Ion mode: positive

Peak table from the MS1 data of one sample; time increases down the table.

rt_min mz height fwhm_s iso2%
10.41 131.971 7.2e0 3 -
10.42 112.958 1.3e1 4 -
10.43 699.356 3.1e1 8 -
10.43 137.976 1.2e1 5 -
10.43 569.249 9.1e0 4 -
10.44 694.402 5.2e1 5 -
10.44 730.290 3.6e1 5 -
10.44 367.146 3.5e1 3 -
10.44 182.984 2.5e1 8 -
10.44 157.997 1.0e1 3 -
10.44 145.924 7.1e0 7 -
10.44 127.969 7.1e0 4 -
10.45 354.279 3.4e1 3 -
10.45 139.987 3.0e1 6 -
10.46 130.969 3.7e1 14 -
10.46 335.264 2.7e1 15 -
10.46 100.008 8.1e0 4 -
10.47 515.326 1.2e1 5 -
10.47 102.093 1.2e1 7 -
10.48 140.996 1.3e1 3 -
10.48 275.195 8.1e0 3 -
10.48 138.969 8.1e0 3 -
10.49 186.957 4.7e1 6 -
10.52 130.005 7.1e0 7 -
10.53 100.507 3.5e1 5 -
10.53 139.993 3.3e1 4 -
10.53 156.992 8.1e0 7 -
10.54 695.406 9.1e0 5 -
10.54 101.007 8.1e0 4 -
10.54 184.980 2.2e1 3 -
10.54 112.954 1.6e1 3 -
10.54 112.517 1.4e1 4 -
10.55 141.000 1.6e1 4 -
10.56 117.961 1.2e1 5 -
10.56 493.255 7.1e0 3 -
10.57 492.265 2.0e1 4 -
10.58 102.090 1.1e1 4 -
10.58 100.012 1.0e1 10 -
10.59 731.306 1.1e1 3 -
10.60 154.993 2.3e1 7 -
10.60 521.275 1.1e1 4 -
10.60 497.317 7.1e0 5 -
10.61 111.979 2.5e1 4 -
10.61 112.519 1.6e1 8 -
10.62 130.965 3.8e1 11 -
10.62 184.988 2.2e1 3 -
10.62 101.504 7.1e0 6 -
10.63 139.987 3.3e1 7 -
10.63 111.518 2.4e1 9 -
10.64 241.885 2.6e1 7 -
10.65 163.997 8.0e0 6 -
10.65 143.959 2.9e1 17 -
10.66 112.960 1.8e1 4 -
10.66 243.892 1.0e1 6 -
10.67 476.274 4.9e1 4 -
10.67 102.093 1.1e1 8 -
10.67 117.931 8.2e0 3 -
10.68 354.282 1.7e1 5 -
10.69 113.017 1.4e1 19 -
10.70 186.961 4.0e1 6 -
10.70 184.988 2.4e1 5 -
10.70 137.991 7.9e0 4 -
10.71 699.348 1.9e1 6 -
10.71 694.398 2.5e1 4 -
10.71 241.888 2.2e1 5 -
10.72 139.990 3.5e1 5 -
10.72 477.274 1.3e1 9 -
10.73 128.953 3.8e1 16 -
10.73 335.259 2.7e1 5 -
10.73 101.073 1.2e1 3 -
10.73 171.995 1.1e1 6 -
10.74 130.968 3.3e1 4 -
10.74 138.983 8.3e0 4 -
10.74 117.935 7.1e0 2 -
10.75 110.019 4.6e1 125 -
10.75 171.989 9.1e0 4 -
10.76 169.979 1.5e1 9 -
10.77 112.956 1.4e1 5 -
10.77 117.966 1.0e1 3 -
10.77 140.958 8.1e0 4 -
10.77 143.000 7.1e0 4 -
10.78 115.966 3.3e1 23 -
10.79 130.966 3.8e1 6 -
10.79 159.971 1.5e1 6 -
10.79 102.089 1.1e1 7 -
10.82 154.991 2.3e1 4 -
10.82 112.515 1.5e1 15 -
10.83 125.964 6.9e0 4 -
10.84 111.983 2.2e1 17 -
10.84 140.994 1.7e1 16 -
10.84 158.005 1.6e1 5 -
10.84 100.011 1.4e1 11 -
10.86 139.988 3.8e1 15 -
10.86 241.887 2.9e1 5 -
10.86 142.986 8.9e0 5 -
10.87 117.960 1.6e1 6 -
10.88 186.961 4.8e1 6 -
10.88 128.954 3.6e1 4 -
10.88 130.006 8.1e0 3 -
10.88 223.996 7.1e0 3 -
10.89 139.021 7.8e0 7 -
10.90 169.980 1.4e1 5 -
10.92 100.509 4.5e1 46 -
10.92 115.965 2.8e1 11 -
10.92 184.985 2.7e1 7 -
10.92 112.520 1.5e1 3 -
10.92 153.986 9.5e0 8 -
10.93 113.966 5.9e1 72 -
10.93 112.516 1.7e1 5 -
10.93 114.968 1.1e1 8 -
10.94 165.991 1.2e1 5 -
10.94 163.993 7.1e0 6 -
10.96 278.224 2.7e1 5 -
10.97 186.966 3.4e1 4 -
10.97 130.968 2.9e1 10 -
10.97 303.887 1.2e1 4 -
10.97 169.976 9.1e0 5 -
10.97 114.972 6.4e0 4 -
10.98 141.000 1.4e1 7 -
10.98 117.961 1.2e1 6 -
11.00 333.141 7.1e0 6 -
11.02 115.969 2.2e1 2 -
11.02 113.013 1.8e1 7 -
11.02 558.152 1.1e1 8 -
11.04 143.962 3.2e1 11 -
11.04 487.254 2.2e1 4 -
11.04 527.235 1.3e1 4 -
11.04 111.520 3.2e1 32 -
11.04 505.256 2.8e1 7 -
11.04 101.072 1.4e1 11 -
11.04 182.189 7.1e0 5 -
11.05 577.270 1.1e1 3 -
11.06 278.224 3.2e1 5 -
11.06 117.964 1.1e1 7 -
11.06 331.131 8.1e0 5 -
11.08 112.960 1.3e1 9 -
11.09 128.952 3.6e1 4 -
11.09 115.964 2.5e1 6 -
11.09 153.985 1.3e1 6 -
11.10 488.250 7.2e0 7 -
11.11 184.987 3.1e1 17 -
11.12 112.518 2.3e1 27 -
11.12 101.067 8.1e0 3 -
11.12 125.965 7.1e0 6 -
11.13 128.954 3.2e1 2 -
11.13 158.002 1.3e1 4 -
11.13 110.520 8.1e0 5 -
11.14 102.093 1.1e1 3 -
11.15 101.509 9.1e0 5 -
11.16 143.960 2.8e1 15 -
11.16 115.967 2.3e1 6 -
11.16 100.009 1.3e1 9 -
11.16 142.991 1.0e1 5 -
11.16 114.015 8.8e0 10 -
11.17 128.953 3.0e1 6 -
11.17 334.251 1.9e1 3 -
11.17 101.070 9.8e0 7 -
11.18 113.015 1.7e1 10 -
11.20 165.987 9.5e0 3 -
11.20 102.090 9.1e0 5 -
11.20 186.961 3.8e1 5 -
11.20 469.246 9.1e0 4 -
11.22 140.995 2.0e1 6 -
11.22 258.890 1.1e1 4 -
11.22 102.017 7.1e0 7 -
11.23 353.270 2.5e1 5 -
11.23 635.203 1.5e1 7 -
11.24 505.261 3.2e1 4 -
11.24 201.005 1.1e1 4 -
11.24 537.294 1.0e1 4 -
11.24 163.991 7.1e0 4 -
11.25 156.981 1.9e1 3 -
11.27 579.281 4.9e1 4 -
11.27 186.958 3.8e1 7 -
11.27 334.242 2.7e1 6 -
11.28 130.968 3.2e1 15 -
11.28 527.249 1.6e1 4 -
11.28 452.246 1.5e1 6 -
11.28 619.258 1.0e1 3 -
11.28 125.970 7.1e0 4 -
11.29 523.273 1.9e1 3 -
11.31 110.520 8.3e0 6 -
11.32 112.962 1.2e1 9 -
11.34 143.962 3.3e1 6 -
11.35 115.966 2.8e1 10 -
11.35 596.318 1.1e1 6 -
11.35 142.993 8.1e0 5 -
11.37 130.967 2.6e1 7 -
11.37 145.956 2.0e1 3 -
11.37 111.519 2.3e1 2 -
11.38 469.228 2.6e1 4 -
11.38 113.019 1.4e1 6 -
11.39 487.246 4.9e1 5 -
11.41 158.005 1.1e1 4 -
11.41 125.963 7.1e0 6 -
11.41 482.326 7.1e0 4 -
11.42 529.265 7.1e0 3 -
11.42 154.990 2.1e1 11 -
11.42 580.296 1.3e1 7 -
11.43 110.517 7.1e0 3 -
11.44 634.194 7.1e0 4 -
11.45 141.963 6.0e1 9 -
11.46 635.208 2.9e1 3 -
11.46 159.968 1.3e1 10 -
11.46 156.985 1.2e1 8 -
11.46 636.197 1.1e1 4 -
11.46 568.258 8.1e0 4 -
11.47 353.268 5.7e1 5 -
11.47 101.074 1.3e1 4 -
11.48 143.959 2.4e1 5 -
11.49 128.954 3.5e1 29 -
11.49 242.891 7.1e0 3 -
11.50 101.071 1.3e1 4 -
11.51 130.969 2.2e1 17 -
11.52 139.990 4.1e1 24 -
11.53 186.960 3.7e1 7 -
11.53 184.988 3.2e1 11 -
11.53 241.886 2.4e1 12 -
11.53 527.239 1.2e1 9 -
11.54 158.010 1.1e1 4 -
11.55 334.244 1.2e1 6 -
11.55 580.312 8.1e0 6 -
11.56 469.233 2.7e1 4 -
11.56 558.170 1.4e1 4 -
11.57 337.277 2.5e1 4 -
11.58 479.298 4.8e1 5 -
11.59 139.985 3.2e1 2 -
11.59 114.014 9.8e0 7 -
11.59 112.966 9.4e0 5 -
11.60 101.508 9.1e0 4 -
11.61 141.960 5.8e1 18 -
11.61 333.244 3.8e1 15 -
11.61 579.276 2.3e1 6 -
11.61 243.890 1.2e1 6 -
11.62 115.965 2.6e1 16 -
11.63 117.963 1.1e1 5 -
11.63 171.992 7.1e0 5 -
11.64 469.237 3.8e1 6 -
11.64 507.270 1.7e1 10 -
11.64 452.247 1.2e1 3 -
11.64 569.234 6.8e0 5 -
11.64 489.269 1.0e1 4 -
11.68 522.287 2.6e1 8 -
11.69 337.273 2.1e1 4 -
11.69 111.520 3.8e1 6 -
11.69 598.322 7.3e0 2 -
11.70 353.272 5.1e1 10 -
11.71 186.959 4.1e1 5 -
11.71 241.889 2.2e1 5 -
11.71 182.193 7.1e0 7 -
11.73 579.295 2.8e1 4 -
11.73 113.017 2.0e1 8 -
11.73 145.958 1.6e1 5 -
11.73 520.331 1.1e1 4 -
11.74 279.233 4.4e1 8 -
11.74 101.507 7.1e0 5 -
11.75 182.973 3.7e1 4 -
11.75 100.969 7.1e0 3 -
11.75 154.982 1.2e1 4 -
11.76 100.010 1.4e1 7 -
11.77 143.962 3.3e1 11 -
11.77 507.272 7.1e0 3 -
11.78 112.957 1.6e1 5 -
11.78 110.517 9.9e0 4 -
11.79 279.231 4.4e1 6 -
11.79 184.988 3.5e1 10 -
11.79 169.976 1.1e1 3 -
11.79 142.957 9.3e0 4 -
11.80 335.259 2.3e1 5 -
11.81 128.952 2.5e1 22 -
11.81 489.261 1.1e1 8 -
11.81 124.960 8.4e0 5 -
11.83 101.068 1.1e1 4 -
11.83 102.092 7.1e0 4 -
11.85 165.987 1.3e1 6 -
11.85 169.981 1.0e1 5 -
11.85 598.306 9.7e0 4 -
11.86 279.237 4.9e1 4 -
11.86 115.966 3.2e1 15 -
11.86 100.014 1.8e1 3 -
11.87 141.963 5.8e1 8 -
11.87 157.999 1.1e1 4 -
11.87 102.095 7.1e0 3 -
11.88 142.986 1.7e1 4 -
11.88 114.975 8.1e0 6 -
11.89 145.958 2.5e1 6 -
11.89 522.286 1.9e1 8 -
11.91 117.960 1.3e1 2 -
11.91 101.505 1.2e1 5 -
11.91 529.406 1.1e1 6 -
11.92 572.442 1.6e1 4 -
11.92 468.402 1.4e1 3 -
11.92 102.091 1.0e1 4 -
11.92 126.966 8.1e0 4 -
11.93 440.360 4.4e1 5 -
11.93 223.993 1.1e1 11 -
11.94 379.310 5.0e1 4 -
11.94 528.408 2.8e1 4 -
11.94 498.403 1.4e1 3 -
11.94 156.995 1.3e1 6 -
11.94 337.309 1.3e1 4 -
11.94 511.376 8.5e0 4 -
11.95 441.374 1.2e1 3 -
11.96 357.266 4.7e1 3 -
11.96 496.338 1.9e1 4 -
11.96 114.014 8.1e0 6 -
11.97 143.963 3.7e1 8 -
11.97 101.069 1.4e1 11 -
11.97 157.993 1.0e1 4 -
11.97 158.961 5.5e1 4 -
11.97 113.016 2.3e1 7 -
11.97 100.012 1.5e1 14 -
11.98 113.964 4.6e1 10 -
11.98 130.971 1.7e1 6 -
11.98 284.911 8.4e0 5 -
11.99 704.517 1.0e1 4 -
11.99 144.980 7.1e0 4 -
12.00 117.961 1.6e1 5 -
12.01 322.296 1.3e1 5 -
12.01 507.281 1.0e1 4 -
12.02 528.407 3.4e1 9 -
12.02 154.985 2.0e1 6 -
12.02 111.985 1.1e1 3 -
12.02 125.966 8.1e0 4 -
12.03 112.961 1.3e1 13 -
12.03 142.989 1.2e1 6 -
12.03 661.481 8.1e0 4 -
12.03 101.008 7.6e0 4 -
12.03 182.189 7.4e0 4 -
12.04 112.518 2.3e1 13 -
12.04 158.004 1.1e1 4 -
12.04 102.093 7.1e0 7 -
12.05 410.348 3.5e1 9 -
12.05 101.509 8.1e0 4 -
12.06 379.311 5.0e1 8 -
12.06 440.360 4.6e1 3 -
12.08 313.239 3.3e1 5 -
12.08 438.377 1.1e1 4 -
12.08 367.329 9.1e0 5 -
12.08 498.396 2.3e1 9 -
12.08 529.406 1.6e1 4 -
12.08 101.007 1.2e1 2 -
12.08 490.354 8.0e0 4 -
12.09 241.885 2.7e1 9 -
12.09 402.294 1.6e1 4 -
12.09 114.016 6.5e0 4 -
12.10 158.964 5.9e1 13 -
12.10 184.984 3.4e1 12 -
12.10 108.965 6.2e0 7 -
12.11 410.345 4.4e1 4 -
12.11 503.346 6.8e0 2 -
12.12 291.258 2.8e1 14 -
12.12 113.017 2.7e1 6 -
12.12 130.967 2.3e1 11 -
12.12 130.008 7.1e0 3 -
12.13 484.385 6.0e1 16 -
12.13 424.365 5.0e1 7 -
12.13 459.327 1.3e1 3 -
12.13 137.967 1.0e1 6 -
12.13 445.315 4.8e1 8 -
12.13 423.335 2.9e1 9 -
12.13 425.355 2.2e1 4 -
12.13 349.298 2.1e1 4 -
12.14 366.323 5.4e1 5 -
12.14 243.888 2.2e1 5 -
12.14 313.916 7.1e0 3 -
12.15 396.332 4.8e1 7 -
12.15 110.019 4.3e1 21 -
12.15 522.352 3.6e1 7 -
12.16 379.305 5.3e1 7 -
12.16 154.968 1.1e1 4 -
12.17 523.363 1.4e1 6 -
12.17 101.505 1.2e1 4 -
12.19 102.094 9.8e0 5 -
12.19 117.959 1.6e1 6 -
12.19 101.510 1.1e1 7 -
12.20 184.988 4.1e1 6 -
12.20 371.275 1.7e1 5 -
12.20 100.014 1.3e1 6 -
12.20 130.009 8.1e0 4 -
12.21 454.295 5.1e1 7 -
12.21 114.969 6.3e0 4 -
12.22 114.017 8.5e0 7 -
12.24 158.965 5.9e1 7 -
12.24 522.361 4.5e1 10 -
12.24 110.524 8.1e0 5 -
12.24 163.991 7.1e0 3 -
12.26 349.302 1.9e1 6 -
12.26 350.329 1.9e1 3 -
12.26 101.967 7.1e0 5 -
12.27 579.281 1.5e1 2 -
12.29 394.351 1.3e1 4 -
12.30 182.970 4.1e1 15 -
12.30 380.338 1.2e1 6 -
12.30 112.951 9.1e0 6 -
12.30 111.520 4.6e1 24 -
12.30 115.966 3.4e1 18 -
12.31 112.516 2.8e1 10 -
12.31 154.964 1.5e1 4 -
12.31 112.972 8.1e0 4 -
